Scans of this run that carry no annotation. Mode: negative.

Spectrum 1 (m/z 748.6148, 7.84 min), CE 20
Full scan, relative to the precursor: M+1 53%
m/z 149.0618  0.10 / 188.0830  0.04 / 202.0661  0.01 / 202.0999  0.38 / 203.1054  0.09 / 256.1536  0.02 / 270.1758  0.02 / 271.3212  0.03 / 272.1829  0.02 / 324.2083  0.02 / 339.3189  0.02 / 340.2548  0.02 / 733.5922  0.02 / 748.6198  1.00

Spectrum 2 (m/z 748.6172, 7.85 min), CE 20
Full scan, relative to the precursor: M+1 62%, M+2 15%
m/z 149.0618  0.09 / 188.0838  0.07 / 202.0995  0.43 / 203.1030  0.04 / 204.0954  0.02 / 204.1162  0.01 / 256.1481  0.03 / 271.1715  0.04 / 339.2290  0.02 / 407.2900  0.02 / 733.5723  0.03 / 748.6172  1.00

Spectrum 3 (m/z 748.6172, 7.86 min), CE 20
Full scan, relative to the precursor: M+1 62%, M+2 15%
m/z 149.0598  0.07 / 161.0591  0.01 / 176.0901  0.01 / 188.0834  0.06 / 189.0878  0.03 / 202.0989  0.36 / 202.1203  0.01 / 203.0733  0.02 / 203.1034  0.09 / 253.1262  0.01 / 256.1349  0.04 / 407.2830  0.04 / 475.3544  0.02 / 748.6180  1.00

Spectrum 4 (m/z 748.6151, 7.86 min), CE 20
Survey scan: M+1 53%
m/z 149.0585  0.10 / 188.0844  0.06 / 189.0785  0.04 / 202.0978  0.35 / 203.1029  0.05 / 204.1099  0.02 / 256.1430  0.03 / 271.1683  0.02 / 324.2046  0.01 / 407.2977  0.02 / 408.3001  0.02 / 543.4288  0.02 / 682.5388  0.01 / 748.6145  1.00

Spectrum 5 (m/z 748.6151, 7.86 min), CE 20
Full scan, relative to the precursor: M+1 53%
m/z 136.0491  0.02 / 149.0612  0.07 / 188.0846  0.04 / 202.0996  0.37 / 203.1028  0.02 / 203.1171  0.03 / 256.1451  0.03 / 257.1517  0.03 / 271.1707  0.04 / 407.2974  0.04 / 408.3013  0.04 / 680.5732  0.02 / 732.5781  0.02 / 748.6136  1.00

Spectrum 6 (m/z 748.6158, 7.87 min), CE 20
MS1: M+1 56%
m/z 149.0630  0.06 / 149.1173  0.02 / 188.0846  0.06 / 189.0858  0.02 / 202.0996  0.20 / 203.1050  0.03 / 256.1458  0.03 / 271.1788  0.02 / 339.2310  0.03 / 475.3618  0.03 / 486.5932  0.05 / 530.3994  0.02 / 544.4342  0.02 / 748.6185  1.00

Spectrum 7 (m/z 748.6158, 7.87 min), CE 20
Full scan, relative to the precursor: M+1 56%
m/z 104.9954  0.02 / 149.0600  0.07 / 173.0668  0.02 / 176.8459  0.01 / 184.0739  0.01 / 188.0835  0.03 / 202.0980  0.23 / 203.0948  0.02 / 203.1129  0.04 / 256.1545  0.04 / 271.1794  0.01 / 408.3064  0.02 / 475.3486  0.02 / 748.6177  1.00

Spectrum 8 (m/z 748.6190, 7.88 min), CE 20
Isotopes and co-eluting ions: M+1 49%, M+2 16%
m/z 136.0589  0.01 / 149.0609  0.05 / 188.0762  0.04 / 188.0918  0.02 / 202.0939  0.18 / 202.1662  0.02 / 203.1069  0.06 / 256.1412  0.04 / 339.2363  0.04 / 392.2775  0.01 / 482.9919  0.05 / 679.5526  0.01 / 733.5799  0.02 / 748.6106  1.00

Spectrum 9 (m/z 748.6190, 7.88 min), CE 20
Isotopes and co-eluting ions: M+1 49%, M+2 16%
m/z 149.0623  0.03 / 188.0873  0.06 / 189.0890  0.05 / 202.0954  0.10 / 203.1071  0.07 / 203.1999  0.02 / 256.1526  0.06 / 257.1518  0.02 / 271.1768  0.02 / 301.2097  0.03 / 460.3328  0.03 / 529.4151  0.02 / 732.5716  0.09 / 748.6144  1.00

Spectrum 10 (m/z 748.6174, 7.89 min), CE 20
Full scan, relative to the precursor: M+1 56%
m/z 136.0540  0.01 / 149.0557  0.06 / 149.0668  0.02 / 188.0821  0.06 / 202.0997  0.06 / 203.1052  0.04 / 216.1196  0.01 / 256.1364  0.01 / 256.1473  0.04 / 271.1635  0.02 / 339.2371  0.03 / 340.2363  0.01 / 611.4854  0.02 / 748.6155  1.00

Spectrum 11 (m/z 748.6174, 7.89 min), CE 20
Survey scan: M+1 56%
m/z 149.0600  0.12 / 162.0680  0.01 / 176.0818  0.02 / 188.0831  0.10 / 202.0969  0.15 / 203.1013  0.03 / 256.1482  0.04 / 271.1714  0.02 / 273.1722  0.01 / 339.2311  0.05 / 340.2375  0.02 / 475.3439  0.02 / 624.0684  0.01 / 748.6151  1.00

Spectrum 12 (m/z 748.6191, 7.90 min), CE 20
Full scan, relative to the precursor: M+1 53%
m/z 136.0491  0.04 / 149.0571  0.15 / 150.0689  0.02 / 188.0870  0.03 / 189.1009  0.06 / 202.0965  0.04 / 203.1030  0.03 / 256.1436  0.06 / 271.1740  0.03 / 339.2318  0.03 / 340.2422  0.03 / 416.2329  0.04 / 612.5018  0.04 / 748.6185  1.00

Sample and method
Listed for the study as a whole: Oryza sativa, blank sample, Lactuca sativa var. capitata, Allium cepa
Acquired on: Waters Xevo G2 Q-Tof
Run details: organism: Laurus nobilis; tissue: leaf
Study: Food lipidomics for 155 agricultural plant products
